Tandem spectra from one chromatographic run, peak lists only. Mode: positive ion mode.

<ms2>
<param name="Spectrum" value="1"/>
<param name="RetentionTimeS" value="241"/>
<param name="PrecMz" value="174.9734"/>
<mz>91.0576 92.9072 129.0228 130.0671 134.9352 138.9519 140.9565 154.9824 156.9674 165.0313</mz>
<ab>396 438 388 380 388 999 297 305 305 347</ab>
</ms2>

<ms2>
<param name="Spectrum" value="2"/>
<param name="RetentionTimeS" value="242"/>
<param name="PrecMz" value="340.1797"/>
<mz>133.0833 198.9425 203.9225 274.9134 277.1785 314.9673 337.1783 338.2134 338.6601 340.1756</mz>
<ab>887 495 458 579 504 430 430 448 523 999</ab>
</ms2>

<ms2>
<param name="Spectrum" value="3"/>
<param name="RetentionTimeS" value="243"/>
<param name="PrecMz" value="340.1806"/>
<mz>117.0713 194.9095 198.2133 204.1186 219.9335 230.0835 233.0394 251.9036 272.9238 281.2024</mz>
<ab>822 757 709 999 870 806 838 902 741 838</ab>
</ms2>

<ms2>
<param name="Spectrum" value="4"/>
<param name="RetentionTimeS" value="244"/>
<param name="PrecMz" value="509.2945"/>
<mz>170.9069 249.0529 252.0616 379.7520 414.8668 420.0249 431.8670 483.8232 501.1142 509.2903</mz>
<ab>186 137 120 134 131 120 137 142 134 999</ab>
</ms2>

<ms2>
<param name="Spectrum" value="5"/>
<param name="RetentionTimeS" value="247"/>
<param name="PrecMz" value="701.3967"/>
<mz>92.9416 179.1265 250.1156 314.1058 578.3714 612.7415 613.9244 622.9722 633.8787 701.3952</mz>
<ab>88 110 84 99 108 110 84 84 97 999</ab>
</ms2>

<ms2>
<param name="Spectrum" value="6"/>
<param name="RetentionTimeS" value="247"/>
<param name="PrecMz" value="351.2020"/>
<mz>133.0842 207.1351 255.9535 260.9224 261.1732 277.1154 307.1360 316.3922 322.1140 332.9775</mz>
<ab>999 459 530 449 469 469 449 662 500 489</ab>
</ms2>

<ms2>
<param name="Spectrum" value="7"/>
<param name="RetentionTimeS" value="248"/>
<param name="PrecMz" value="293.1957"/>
<mz>153.0556 171.0708 193.0771 193.1208 212.0929 213.0919 216.0907 225.8614 230.1062 258.1299</mz>
<ab>285 274 274 527 960 280 269 274 999 285</ab>
</ms2>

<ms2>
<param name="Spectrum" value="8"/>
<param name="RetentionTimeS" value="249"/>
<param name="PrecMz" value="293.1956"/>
<mz>157.0506 171.0710 194.0817 202.1282 212.0955 230.1041 231.1073 239.1091 248.1066 257.1176</mz>
<ab>205 183 320 248 683 999 213 240 456 253</ab>
</ms2>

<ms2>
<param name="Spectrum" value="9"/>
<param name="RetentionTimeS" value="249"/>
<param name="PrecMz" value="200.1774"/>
<mz>96.9382 101.9512 107.0865 122.9480 139.9610 154.9104 156.9629 174.9749 181.0551 186.9948</mz>
<ab>454 381 372 372 390 400 999 808 381 372</ab>
</ms2>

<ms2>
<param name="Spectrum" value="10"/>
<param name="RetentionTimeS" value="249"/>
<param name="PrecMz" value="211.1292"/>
<mz>123.0837 141.0226 157.0706 168.9700 179.9668 184.9564 193.1243 195.9140 195.9586 202.0709</mz>
<ab>718 749 999 796 765 827 827 749 780 780</ab>
</ms2>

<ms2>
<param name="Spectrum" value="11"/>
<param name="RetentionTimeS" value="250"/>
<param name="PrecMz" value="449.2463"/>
<mz>145.0140 156.1465 240.0930 258.0996 267.0984 276.1142 285.1140 315.0452 364.8109 388.8626</mz>
<ab>361 414 841 565 651 486 999 375 401 388</ab>
</ms2>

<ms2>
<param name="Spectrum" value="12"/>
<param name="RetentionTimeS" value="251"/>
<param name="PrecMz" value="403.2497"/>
<mz>133.0892 144.0772 166.0914 175.0954 210.1107 221.1068 255.1044 278.9776 346.8773 352.0900</mz>
<ab>396 690 452 412 420 999 428 444 444 412</ab>
</ms2>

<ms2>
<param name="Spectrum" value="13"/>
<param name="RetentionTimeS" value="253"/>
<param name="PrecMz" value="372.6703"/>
<mz>106.0646 124.0779 197.1109 206.9979 245.1275 285.1547 287.1266 294.9333 311.1605 333.1559</mz>
<ab>653 370 503 401 999 385 385 637 551 440</ab>
</ms2>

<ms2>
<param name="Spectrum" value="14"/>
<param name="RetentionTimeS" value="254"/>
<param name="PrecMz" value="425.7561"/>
<mz>130.0875 133.0839 140.1447 144.0776 166.0882 221.1366 265.1633 333.1486 334.8910 393.9578</mz>
<ab>584 909 595 909 999 853 572 617 595 595</ab>
</ms2>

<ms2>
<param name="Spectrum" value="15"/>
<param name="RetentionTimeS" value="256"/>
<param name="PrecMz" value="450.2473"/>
<mz>124.0839 133.0875 144.0764 166.0906 304.9570 305.1517 376.4437 427.1777 447.2586 450.2451</mz>
<ab>91 139 150 149 93 125 91 91 101 999</ab>
</ms2>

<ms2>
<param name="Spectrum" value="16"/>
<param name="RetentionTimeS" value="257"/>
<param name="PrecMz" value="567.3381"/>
<mz>122.0702 253.8505 344.1547 409.7289 425.0003 456.7946 500.2599 501.9396 565.3436 567.3348</mz>
<ab>154 150 150 165 168 143 136 147 161 999</ab>
</ms2>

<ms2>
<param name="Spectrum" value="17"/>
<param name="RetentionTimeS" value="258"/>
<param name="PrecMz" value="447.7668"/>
<mz>120.0796 133.0829 140.1456 251.0897 326.2069 336.8901 353.0470 356.0488 404.2681 415.1451</mz>
<ab>677 677 965 694 863 745 711 999 779 898</ab>
</ms2>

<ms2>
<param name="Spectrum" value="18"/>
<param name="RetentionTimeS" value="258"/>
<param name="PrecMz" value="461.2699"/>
<mz>102.0599 133.0859 166.0890 175.0982 177.1105 178.1134 223.1451 291.0838 388.4274 430.5162</mz>
<ab>562 999 759 489 593 510 614 500 479 468</ab>
</ms2>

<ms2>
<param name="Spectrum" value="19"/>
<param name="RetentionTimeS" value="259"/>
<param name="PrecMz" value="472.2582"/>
<mz>133.0844 144.0775 265.1577 319.1421 349.9756 356.4016 385.8854 408.4161 448.8272 472.2538</mz>
<ab>149 204 149 158 155 172 161 169 164 999</ab>
</ms2>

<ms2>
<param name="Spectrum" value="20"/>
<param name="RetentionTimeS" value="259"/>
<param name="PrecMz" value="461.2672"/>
<mz>110.0665 144.0784 262.8585 265.1740 347.1887 349.1793 350.8661 355.1740 397.8426 461.2710</mz>
<ab>762 796 863 914 745 779 745 898 762 999</ab>
</ms2>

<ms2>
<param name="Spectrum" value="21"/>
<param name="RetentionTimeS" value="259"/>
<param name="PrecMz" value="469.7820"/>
<mz>133.0869 144.0760 153.0606 228.1826 337.8805 381.9389 382.3786 388.8939 394.8369 413.2980</mz>
<ab>866 999 451 433 477 442 460 442 469 504</ab>
</ms2>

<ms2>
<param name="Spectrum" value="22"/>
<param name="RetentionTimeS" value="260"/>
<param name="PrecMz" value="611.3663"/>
<mz>334.8181 356.8941 360.8605 472.9626 474.7866 480.7247 488.7260 510.8339 510.9599 562.8073</mz>
<ab>877 938 836 877 918 999 898 856 898 856</ab>
</ms2>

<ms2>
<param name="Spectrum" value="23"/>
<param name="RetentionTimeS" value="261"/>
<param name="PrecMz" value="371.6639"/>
<mz>167.0907 177.0285 177.0842 221.1396 232.1169 244.8963 254.9042 293.1416 299.9034 358.1812</mz>
<ab>698 674 638 999 662 626 722 578 638 626</ab>
</ms2>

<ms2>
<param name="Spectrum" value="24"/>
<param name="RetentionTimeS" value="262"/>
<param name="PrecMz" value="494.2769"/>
<mz>133.0867 134.0876 177.1134 284.1442 318.1122 339.1259 366.9964 399.8383 411.1118 436.1799</mz>
<ab>971 766 999 753 753 739 753 766 794 780</ab>
</ms2>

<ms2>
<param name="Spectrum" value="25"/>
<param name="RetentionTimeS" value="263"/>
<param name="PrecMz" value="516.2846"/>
<mz>124.0829 133.0870 144.0749 177.1135 371.8619 393.9220 441.9051 441.9470 496.2165 516.2813</mz>
<ab>281 270 315 403 265 320 292 287 270 999</ab>
</ms2>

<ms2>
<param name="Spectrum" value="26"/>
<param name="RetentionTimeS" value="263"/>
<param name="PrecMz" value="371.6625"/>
<mz>122.0616 179.9987 224.0644 235.1864 284.1337 302.7050 306.9200 321.3966 324.9316 329.8978</mz>
<ab>999 482 543 456 430 430 456 508 412 482</ab>
</ms2>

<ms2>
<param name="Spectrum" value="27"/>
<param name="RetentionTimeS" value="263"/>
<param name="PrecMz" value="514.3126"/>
<mz>144.0807 177.1132 278.9176 329.1608 357.8232 362.8859 400.3991 424.9833 428.6964 453.1721</mz>
<ab>999 633 633 703 760 591 915 830 760 859</ab>
</ms2>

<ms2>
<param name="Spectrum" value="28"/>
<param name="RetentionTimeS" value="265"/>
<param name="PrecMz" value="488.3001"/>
<mz>130.0601 155.0342 237.1499 371.3476 380.4348 414.2972 419.8535 464.2634 469.1823 477.2743</mz>
<ab>796 944 759 962 999 851 944 851 796 777</ab>
</ms2>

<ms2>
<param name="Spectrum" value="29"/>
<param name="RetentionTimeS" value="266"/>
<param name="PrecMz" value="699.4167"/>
<mz>182.0797 309.1804 312.2431 321.1580 390.8709 482.2796 496.2657 498.8051 528.2722 609.6769</mz>
<ab>842 666 999 705 940 666 647 705 940 627</ab>
</ms2>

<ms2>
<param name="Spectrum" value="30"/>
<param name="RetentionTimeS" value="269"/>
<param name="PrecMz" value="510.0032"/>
<mz>193.1272 201.9832 205.1352 225.1115 338.8949 403.7799 417.2193 453.4395 507.7573 508.3315</mz>
<ab>500 411 480 470 509 411 480 431 411 999</ab>
</ms2>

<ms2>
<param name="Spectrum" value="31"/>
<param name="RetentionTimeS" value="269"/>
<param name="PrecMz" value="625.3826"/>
<mz>146.0706 241.0773 255.1522 265.1158 397.3626 427.1940 444.8853 475.1684 505.5398 597.8082</mz>
<ab>771 701 683 824 999 666 753 736 806 683</ab>
</ms2>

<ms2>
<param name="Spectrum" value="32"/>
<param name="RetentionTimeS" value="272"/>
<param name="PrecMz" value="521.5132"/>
<mz>191.0613 210.9254 269.2118 287.1213 326.1065 343.8929 394.3141 418.7950 429.1713 506.8165</mz>
<ab>819 899 879 819 999 839 959 759 779 779</ab>
</ms2>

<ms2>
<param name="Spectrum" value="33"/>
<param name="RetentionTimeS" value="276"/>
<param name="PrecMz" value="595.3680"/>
<mz>135.0577 258.0533 306.1570 414.2652 414.8447 506.1931 593.3054 593.3406 593.4315 595.3654</mz>
<ab>248 254 211 264 227 380 460 312 217 999</ab>
</ms2>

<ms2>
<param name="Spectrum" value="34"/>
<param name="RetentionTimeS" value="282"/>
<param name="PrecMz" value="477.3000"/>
<mz>124.0794 141.1432 174.1093 217.0888 284.9800 328.8362 351.8736 358.8729 413.8765 428.3630</mz>
<ab>696 838 946 999 874 910 838 963 892 982</ab>
</ms2>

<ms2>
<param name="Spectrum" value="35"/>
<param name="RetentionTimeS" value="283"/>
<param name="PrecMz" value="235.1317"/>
<mz>139.9870 156.9700 164.1427 176.0897 198.9324 201.0593 202.1332 208.9267 216.9422 231.9350</mz>
<ab>615 516 516 571 999 505 494 494 845 472</ab>
</ms2>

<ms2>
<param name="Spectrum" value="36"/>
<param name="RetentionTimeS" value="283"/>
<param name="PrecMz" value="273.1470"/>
<mz>117.0779 132.0013 150.0640 151.1143 213.1625 234.9523 238.0061 244.1258 255.1203 264.1541</mz>
<ab>413 451 490 557 432 884 480 999 461 586</ab>
</ms2>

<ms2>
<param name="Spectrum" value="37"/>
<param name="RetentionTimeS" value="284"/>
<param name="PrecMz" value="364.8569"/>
<mz>129.0680 140.1460 141.1101 141.1456 233.9034 281.1894 285.9485 290.8902 349.3171 353.1740</mz>
<ab>270 999 290 445 310 270 330 245 250 290</ab>
</ms2>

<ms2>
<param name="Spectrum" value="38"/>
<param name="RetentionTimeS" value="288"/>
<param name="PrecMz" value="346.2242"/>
<mz>113.9633 120.0555 158.1132 160.1209 199.8420 207.0380 230.1357 230.1864 280.0788 302.8265</mz>
<ab>242 271 330 233 262 252 999 238 262 242</ab>
</ms2>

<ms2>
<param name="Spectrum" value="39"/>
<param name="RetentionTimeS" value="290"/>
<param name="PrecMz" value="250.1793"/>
<mz>120.0786 121.0869 147.1162 154.9100 172.1163 174.0671 185.0456 216.9320 230.9417 234.9495</mz>
<ab>874 509 423 413 423 432 413 557 480 999</ab>
</ms2>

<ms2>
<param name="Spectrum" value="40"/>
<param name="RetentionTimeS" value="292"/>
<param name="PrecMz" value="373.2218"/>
<mz>171.9729 194.9569 242.9877 272.8977 291.9128 324.8924 331.2152 334.8655 371.2395 373.2187</mz>
<ab>820 714 696 803 999 856 714 820 767 820</ab>
</ms2>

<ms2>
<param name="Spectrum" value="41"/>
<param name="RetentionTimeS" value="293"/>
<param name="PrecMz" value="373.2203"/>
<mz>111.0460 201.1131 202.9037 259.1257 311.1891 333.1670 334.8949 346.8331 347.6676 373.2160</mz>
<ab>455 465 504 485 495 445 455 504 415 999</ab>
</ms2>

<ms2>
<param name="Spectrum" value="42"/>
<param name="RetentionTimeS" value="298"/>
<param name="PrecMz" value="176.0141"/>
<mz>106.0527 118.9177 120.9557 124.0063 125.0034 129.0680 135.9590 142.0811 156.9603 158.9119</mz>
<ab>799 727 763 836 872 781 999 727 854 708</ab>
</ms2>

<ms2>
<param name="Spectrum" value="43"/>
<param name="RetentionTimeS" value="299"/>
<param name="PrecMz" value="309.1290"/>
<mz>122.9624 136.0890 140.0482 170.9643 244.1277 250.9193 253.1469 260.9197 266.0824 270.9156</mz>
<ab>904 840 745 824 999 904 840 729 729 777</ab>
</ms2>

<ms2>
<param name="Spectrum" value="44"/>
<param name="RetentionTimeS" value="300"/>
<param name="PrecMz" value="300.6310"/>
<mz>119.0891 128.0689 142.0884 169.0516 205.1264 229.1154 241.1976 253.1783 269.9170 298.2958</mz>
<ab>824 856 888 824 777 967 872 793 999 856</ab>
</ms2>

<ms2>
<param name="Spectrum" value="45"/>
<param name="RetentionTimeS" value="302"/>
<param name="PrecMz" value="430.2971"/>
<mz>146.0609 155.0417 171.1152 250.1788 282.0877 337.2552 340.1489 345.0817 351.3583 414.8568</mz>
<ab>743 642 657 628 671 999 700 714 800 743</ab>
</ms2>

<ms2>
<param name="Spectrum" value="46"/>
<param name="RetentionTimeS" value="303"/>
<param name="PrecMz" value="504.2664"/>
<mz>120.9950 249.1001 250.1756 268.1640 289.1518 300.1549 379.0930 401.0605 486.2429 504.2695</mz>
<ab>122 143 140 135 137 135 140 135 172 999</ab>
</ms2>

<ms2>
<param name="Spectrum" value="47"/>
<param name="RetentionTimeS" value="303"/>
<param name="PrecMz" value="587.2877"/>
<mz>144.0736 151.0774 331.2585 401.9658 421.2363 424.4788 464.2126 465.2262 466.2401 533.6144</mz>
<ab>387 335 335 343 751 350 787 999 532 394</ab>
</ms2>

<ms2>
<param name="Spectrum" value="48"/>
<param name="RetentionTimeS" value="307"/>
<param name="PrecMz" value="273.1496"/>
<mz>107.0858 131.9943 154.0767 177.0999 197.1136 216.1015 225.1292 232.0501 235.1254 263.9922</mz>
<ab>999 677 541 656 614 510 572 583 780 583</ab>
</ms2>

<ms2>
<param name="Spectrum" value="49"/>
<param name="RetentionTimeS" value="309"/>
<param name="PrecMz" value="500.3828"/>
<mz>99.0819 138.1280 269.1883 289.8961 319.0104 343.9769 351.8694 385.1036 450.6757 459.0633</mz>
<ab>716 671 820 671 745 745 820 701 686 999</ab>
</ms2>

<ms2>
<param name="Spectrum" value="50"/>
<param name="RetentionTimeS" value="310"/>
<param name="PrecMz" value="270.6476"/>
<mz>133.0995 140.1071 155.1062 166.0812 220.1138 224.1211 226.1188 235.1286 244.1315 253.1391</mz>
<ab>754 481 536 608 509 518 836 545 999 572</ab>
</ms2>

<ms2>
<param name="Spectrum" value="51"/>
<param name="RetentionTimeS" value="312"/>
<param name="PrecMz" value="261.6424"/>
<mz>115.0816 145.1004 156.0645 159.0399 214.0090 224.1212 232.0564 232.1109 244.1289 253.1450</mz>
<ab>582 988 692 637 714 670 593 615 999 615</ab>
</ms2>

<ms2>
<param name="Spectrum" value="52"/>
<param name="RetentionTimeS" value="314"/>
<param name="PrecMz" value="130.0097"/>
<mz>115.9779 116.9315 120.9404</mz>
<ab>973 657 999</ab>
</ms2>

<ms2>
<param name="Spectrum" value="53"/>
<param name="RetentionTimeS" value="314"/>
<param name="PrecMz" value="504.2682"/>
<mz>97.9915 140.1401 197.1306 235.1684 245.1177 281.1161 390.3436 404.2441 499.8949 504.2650</mz>
<ab>269 238 228 249 254 284 249 233 228 999</ab>
</ms2>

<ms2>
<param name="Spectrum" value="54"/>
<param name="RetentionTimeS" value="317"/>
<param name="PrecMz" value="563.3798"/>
<mz>174.1119 181.0873 337.1041 386.4761 445.2589 461.3267 471.5051 487.2005 500.0370 563.3759</mz>
<ab>393 410 401 376 410 384 367 367 418 999</ab>
</ms2>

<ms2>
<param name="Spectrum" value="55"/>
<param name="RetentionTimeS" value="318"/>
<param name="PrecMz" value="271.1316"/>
<mz>97.9698 110.9789 121.1112 139.1054 167.0445 181.9562 198.0763 199.0102 219.0927 237.0991</mz>
<ab>306 318 306 266 318 277 277 289 999 393</ab>
</ms2>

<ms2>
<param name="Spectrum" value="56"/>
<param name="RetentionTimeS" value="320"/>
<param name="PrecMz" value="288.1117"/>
<mz>115.0005 138.0909 145.1214 174.9903 183.0674 195.1017 201.0795 233.0976 237.1088 249.1780</mz>
<ab>367 329 677 322 670 342 999 329 612 380</ab>
</ms2>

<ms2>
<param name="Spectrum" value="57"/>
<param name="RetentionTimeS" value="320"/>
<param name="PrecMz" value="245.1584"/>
<mz>107.0825 135.0519 143.0627 165.0596 183.0669 191.1355 201.0793 207.1357 219.0913 237.1061</mz>
<ab>827 999 634 516 666 677 870 516 666 666</ab>
</ms2>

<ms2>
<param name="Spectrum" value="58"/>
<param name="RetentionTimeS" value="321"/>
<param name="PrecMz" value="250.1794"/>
<mz>95.0546 118.0793 127.9737 129.0703 139.0396 150.0519 164.9010 221.1405 235.0982 237.0982</mz>
<ab>547 484 631 484 484 473 547 589 589 999</ab>
</ms2>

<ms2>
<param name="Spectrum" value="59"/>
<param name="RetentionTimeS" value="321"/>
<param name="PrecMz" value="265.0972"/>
<mz>98.9751 132.9910 145.0022 155.9701 167.0439 198.9358 219.0883 231.1144 238.1076 244.1402</mz>
<ab>511 356 418 341 380 341 999 349 380 372</ab>
</ms2>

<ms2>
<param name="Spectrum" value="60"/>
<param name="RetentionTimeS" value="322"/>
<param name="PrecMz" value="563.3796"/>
<mz>133.0920 136.0728 184.0751 252.1693 261.1576 344.1508 367.3357 378.3303 470.2397 563.3749</mz>
<ab>47 53 53 47 50 52 57 50 48 999</ab>
</ms2>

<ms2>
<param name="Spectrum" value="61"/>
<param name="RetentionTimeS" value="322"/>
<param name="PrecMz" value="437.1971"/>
<mz>109.1040 300.1517 318.9791 359.2103 378.0671 380.2373 381.0372 382.8537 401.3120 437.1931</mz>
<ab>305 409 368 319 312 319 305 333 347 999</ab>
</ms2>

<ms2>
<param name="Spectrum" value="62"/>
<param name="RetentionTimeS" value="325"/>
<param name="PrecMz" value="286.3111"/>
<mz>113.0600 119.0914 125.1325 134.9421 139.1123 194.1047 219.0913 232.8847 237.1077 270.1625</mz>
<ab>365 389 333 999 412 420 444 460 396 389</ab>
</ms2>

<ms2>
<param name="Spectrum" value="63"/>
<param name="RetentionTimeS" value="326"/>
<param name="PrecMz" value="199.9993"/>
<mz>120.9512 122.9535 138.9518 155.0046 156.9743 158.9694 169.0813 171.0866 174.9731 176.9809</mz>
<ab>999 298 298 329 714 695 267 310 850 279</ab>
</ms2>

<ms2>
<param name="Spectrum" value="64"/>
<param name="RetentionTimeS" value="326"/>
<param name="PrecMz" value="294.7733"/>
<mz>100.8670 121.0630 155.1013 161.1375 166.0428 213.1103 230.9329 233.8882 235.1714 290.8868</mz>
<ab>847 813 863 813 796 931 847 999 880 863</ab>
</ms2>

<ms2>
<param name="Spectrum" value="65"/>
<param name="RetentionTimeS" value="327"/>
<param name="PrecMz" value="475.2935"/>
<mz>206.1056 250.1790 251.1857 253.1089 295.8195 320.8799 331.9438 362.1966 406.4519 420.2581</mz>
<ab>196 999 227 214 236 222 275 218 192 205</ab>
</ms2>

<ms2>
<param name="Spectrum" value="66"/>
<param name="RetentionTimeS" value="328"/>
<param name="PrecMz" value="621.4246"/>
<mz>145.0957 338.9720 394.8435 488.8320 489.2589 495.5435 527.8242 530.0762 577.2148 621.4189</mz>
<ab>291 340 361 423 326 298 298 326 361 999</ab>
</ms2>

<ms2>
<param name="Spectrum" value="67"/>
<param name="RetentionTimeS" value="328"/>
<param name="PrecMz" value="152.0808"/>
<mz>95.0624 98.9929 106.0634 110.0051 114.0378 118.9655 124.0063 134.9447 138.0253 139.1148</mz>
<ab>344 422 344 444 721 422 488 999 500 500</ab>
</ms2>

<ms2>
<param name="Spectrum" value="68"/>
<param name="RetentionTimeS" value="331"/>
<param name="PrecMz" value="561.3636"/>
<mz>133.0898 140.1449 158.0851 184.0694 303.0865 335.1827 361.1936 387.1772 416.8663 561.3560</mz>
<ab>221 187 238 225 187 196 213 187 200 999</ab>
</ms2>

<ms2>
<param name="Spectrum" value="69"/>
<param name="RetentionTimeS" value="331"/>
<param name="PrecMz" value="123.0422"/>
<mz>105.0696 105.9609 106.0716</mz>
<ab>999 196 463</ab>
</ms2>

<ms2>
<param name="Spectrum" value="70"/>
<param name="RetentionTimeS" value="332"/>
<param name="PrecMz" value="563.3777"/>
<mz>140.0928 196.0756 260.1613 306.1569 362.8859 370.8494 379.1357 451.8301 561.3633 563.3806</mz>
<ab>627 584 478 595 468 531 478 510 999 584</ab>
</ms2>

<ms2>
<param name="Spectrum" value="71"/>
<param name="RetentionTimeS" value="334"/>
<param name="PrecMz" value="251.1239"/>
<mz>117.9559 120.9709 132.9680 178.9669 183.9481 196.9153 199.9235 203.0793 216.9326 230.9297</mz>
<ab>388 355 380 363 396 429 363 371 396 999</ab>
</ms2>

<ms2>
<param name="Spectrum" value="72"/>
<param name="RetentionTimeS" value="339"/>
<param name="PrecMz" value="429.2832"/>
<mz>133.0636 237.1159 252.9190 292.8828 295.1899 305.9135 340.8800 344.8639 347.3892 429.2861</mz>
<ab>206 213 210 191 180 254 183 172 187 999</ab>
</ms2>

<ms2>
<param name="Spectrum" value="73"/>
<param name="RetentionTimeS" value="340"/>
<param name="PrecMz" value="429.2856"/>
<mz>211.1678 218.0133 227.0325 298.8289 303.8419 332.0233 358.2412 379.8685 387.2365 429.2846</mz>
<ab>172 172 217 195 225 183 175 217 301 999</ab>
</ms2>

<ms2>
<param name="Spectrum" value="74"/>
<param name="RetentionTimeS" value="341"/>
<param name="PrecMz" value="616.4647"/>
<mz>117.0886 175.1312 213.0432 233.1732 358.9649 386.0104 386.9221 463.1707 480.8816 533.2329</mz>
<ab>925 999 715 567 666 518 518 530 530 789</ab>
</ms2>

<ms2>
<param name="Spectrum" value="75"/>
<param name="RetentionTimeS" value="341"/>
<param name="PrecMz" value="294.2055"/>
<mz>102.0943 105.0694 114.0929 169.0516 198.0341 204.9355 217.9046 226.1817 234.0280 234.1711</mz>
<ab>526 516 537 687 516 516 548 999 559 526</ab>
</ms2>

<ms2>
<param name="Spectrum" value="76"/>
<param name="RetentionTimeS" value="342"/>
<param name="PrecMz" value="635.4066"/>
<mz>164.9164 193.1187 249.0311 384.2138 437.1859 446.8434 481.7986 519.4753 617.1939 621.8306</mz>
<ab>786 851 737 966 999 819 884 737 851 720</ab>
</ms2>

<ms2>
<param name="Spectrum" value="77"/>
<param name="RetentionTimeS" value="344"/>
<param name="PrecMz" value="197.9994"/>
<mz>110.9747 120.9511 138.9496 140.9594 142.9602 148.0682 154.9848 156.9734 157.0706 158.9715</mz>
<ab>194 383 606 268 209 214 204 999 224 249</ab>
</ms2>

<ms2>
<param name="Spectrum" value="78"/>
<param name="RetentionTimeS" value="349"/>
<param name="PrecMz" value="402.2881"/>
<mz>102.0566 174.0764 230.1387 282.9141 286.2000 290.1505 293.1668 299.2042 335.1606 342.2591</mz>
<ab>181 674 999 181 795 194 207 174 187 220</ab>
</ms2>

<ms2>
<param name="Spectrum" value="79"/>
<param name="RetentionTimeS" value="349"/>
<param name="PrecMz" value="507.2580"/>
<mz>135.0577 191.0500 205.0838 235.0462 311.9442 395.2467 406.8410 435.0871 505.3279 507.2545</mz>
<ab>240 230 289 230 225 245 255 250 397 999</ab>
</ms2>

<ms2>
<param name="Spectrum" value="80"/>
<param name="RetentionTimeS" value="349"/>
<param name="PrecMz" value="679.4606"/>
<mz>151.0873 173.1180 397.8824 407.1703 438.1979 486.0282 522.7058 543.8841 563.2984 679.4675</mz>
<ab>295 231 263 252 279 252 258 247 242 999</ab>
</ms2>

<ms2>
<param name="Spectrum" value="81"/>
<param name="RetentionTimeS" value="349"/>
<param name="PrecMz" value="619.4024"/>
<mz>224.1301 305.2175 349.2798 353.1702 384.9399 423.3032 437.1921 497.7520 511.3379 619.3958</mz>
<ab>403 403 464 412 482 938 999 421 412 710</ab>
</ms2>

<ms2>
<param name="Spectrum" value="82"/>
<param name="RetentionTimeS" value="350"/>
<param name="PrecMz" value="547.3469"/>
<mz>139.0349 161.1122 301.1386 385.1665 437.2028 451.0860 498.2317 514.7686 545.3622 547.3426</mz>
<ab>205 210 234 225 225 210 210 244 454 999</ab>
</ms2>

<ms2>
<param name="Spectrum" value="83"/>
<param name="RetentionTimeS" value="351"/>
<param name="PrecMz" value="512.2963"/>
<mz>97.0617 226.1249 333.8829 339.1183 378.8608 400.2525 402.8685 509.2293 510.2744 512.3008</mz>
<ab>614 710 674 782 590 626 590 951 662 999</ab>
</ms2>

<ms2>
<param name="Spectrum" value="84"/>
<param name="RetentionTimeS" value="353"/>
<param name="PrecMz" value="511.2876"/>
<mz>97.0303 220.8554 230.2406 275.1643 319.1029 446.1536 456.8828 508.2529 509.2739 511.2876</mz>
<ab>200 177 196 192 211 196 173 324 185 999</ab>
</ms2>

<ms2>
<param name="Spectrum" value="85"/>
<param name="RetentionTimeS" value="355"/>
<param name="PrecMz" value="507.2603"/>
<mz>111.0606 161.0968 185.0409 303.1590 313.0383 338.1697 356.9617 415.8709 505.3257 507.2546</mz>
<ab>95 103 103 97 97 103 95 108 194 999</ab>
</ms2>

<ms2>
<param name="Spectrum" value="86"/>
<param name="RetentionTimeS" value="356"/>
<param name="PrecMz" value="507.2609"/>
<mz>133.1012 140.1401 247.0752 249.1129 251.1180 299.1870 348.2280 404.4800 505.3374 507.2597</mz>
<ab>237 352 273 294 273 242 273 247 358 999</ab>
</ms2>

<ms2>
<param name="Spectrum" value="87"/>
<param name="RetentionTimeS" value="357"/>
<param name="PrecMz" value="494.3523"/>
<mz>137.0985 190.9978 200.1263 236.1489 271.0924 312.1763 322.1252 476.3245 477.3401 494.3507</mz>
<ab>263 253 244 999 249 249 253 353 244 388</ab>
</ms2>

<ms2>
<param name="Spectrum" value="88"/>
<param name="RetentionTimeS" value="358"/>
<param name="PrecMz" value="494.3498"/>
<mz>104.1189 121.1045 184.0735 236.1487 236.1826 237.1515 251.1242 333.8937 476.3375 494.3486</mz>
<ab>232 270 246 999 232 348 241 246 396 680</ab>
</ms2>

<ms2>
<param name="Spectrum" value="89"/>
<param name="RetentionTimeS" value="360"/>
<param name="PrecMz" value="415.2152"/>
<mz>105.0757 107.0823 119.0852 133.0652 134.0697 135.0784 139.0209 204.9758 231.1024 336.1454</mz>
<ab>295 295 999 591 339 314 346 302 396 320</ab>
</ms2>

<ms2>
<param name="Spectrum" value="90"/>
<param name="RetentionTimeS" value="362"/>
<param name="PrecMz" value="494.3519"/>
<mz>154.0522 180.1779 184.0725 185.0676 236.1505 258.2806 279.1607 296.2407 329.8802 494.3460</mz>
<ab>249 263 681 278 999 268 253 288 278 691</ab>
</ms2>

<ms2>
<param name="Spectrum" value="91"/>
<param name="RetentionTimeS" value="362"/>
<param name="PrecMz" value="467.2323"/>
<mz>102.0679 111.0817 127.1062 149.0176 150.0349 158.0175 201.1244 235.0921 236.1502 253.1597</mz>
<ab>874 680 666 652 666 736 694 666 999 708</ab>
</ms2>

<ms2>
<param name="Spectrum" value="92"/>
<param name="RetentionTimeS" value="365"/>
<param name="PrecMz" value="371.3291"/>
<mz>95.0857 141.0157 147.0828 148.1104 183.1261 214.0180 268.2632 299.1254 313.0247 323.9034</mz>
<ab>154 136 136 157 196 148 999 139 142 139</ab>
</ms2>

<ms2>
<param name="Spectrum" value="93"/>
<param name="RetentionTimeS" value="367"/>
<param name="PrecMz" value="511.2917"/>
<mz>278.0807 290.8697 317.1931 326.0053 347.1764 372.1653 401.6508 407.8492 440.8265 511.2852</mz>
<ab>200 169 169 163 193 190 193 207 207 999</ab>
</ms2>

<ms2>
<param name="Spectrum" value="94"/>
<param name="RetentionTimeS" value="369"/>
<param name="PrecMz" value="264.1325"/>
<mz>98.9843 107.0864 112.9901 119.1087 131.0037 156.0373 200.9266 237.1010 244.9348 247.1986</mz>
<ab>999 540 540 540 643 574 609 574 586 597</ab>
</ms2>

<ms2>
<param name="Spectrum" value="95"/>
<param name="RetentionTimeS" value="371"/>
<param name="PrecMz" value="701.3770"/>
<mz>135.0832 189.1209 258.0182 381.3208 397.1761 439.2025 461.0061 537.7698 699.3945 701.3785</mz>
<ab>291 254 291 266 321 327 309 333 303 999</ab>
</ms2>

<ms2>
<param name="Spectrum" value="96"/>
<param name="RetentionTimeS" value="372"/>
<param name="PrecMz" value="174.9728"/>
<mz>108.0836 116.9917 129.0702 134.9444 138.9691 154.9501 156.9684 158.9670 160.0957 174.9763</mz>
<ab>427 479 375 999 364 489 406 395 406 552</ab>
</ms2>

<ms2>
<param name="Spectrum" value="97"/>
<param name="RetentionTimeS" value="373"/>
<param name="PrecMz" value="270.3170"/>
<mz>98.9845 108.0567 119.0176 120.0795 145.0093 156.1726 158.1883 159.1980 168.9457 180.9882</mz>
<ab>778 336 369 385 385 655 852 999 369 459</ab>
</ms2>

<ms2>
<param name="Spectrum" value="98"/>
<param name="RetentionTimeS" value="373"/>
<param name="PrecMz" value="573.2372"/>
<mz>309.1349 312.0730 335.1352 345.2076 352.3217 387.8586 398.8995 513.2209 516.3007 573.2390</mz>
<ab>348 225 225 338 289 225 235 264 274 999</ab>
</ms2>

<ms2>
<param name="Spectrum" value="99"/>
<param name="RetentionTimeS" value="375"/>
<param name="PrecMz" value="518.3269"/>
<mz>121.1035 184.0737 187.0329 236.1478 261.2202 359.2554 405.2888 429.2637 431.2843 502.3494</mz>
<ab>238 999 426 627 293 309 289 414 393 268</ab>
</ms2>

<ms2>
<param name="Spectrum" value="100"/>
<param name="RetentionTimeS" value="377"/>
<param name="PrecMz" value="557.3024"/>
<mz>113.1299 128.1494 151.1217 235.1268 239.2363 257.2498 313.2735 314.2780 465.4700 489.8049</mz>
<ab>254 294 269 259 542 421 999 350 314 269</ab>
</ms2>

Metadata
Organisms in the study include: Acropora, Porites
Instrument: maXis
This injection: transect sample: D; setting: Malden island; material: coral or algae tissue disc; extract: 70% methanol; method: maXis qTOF positive mode
Dataset: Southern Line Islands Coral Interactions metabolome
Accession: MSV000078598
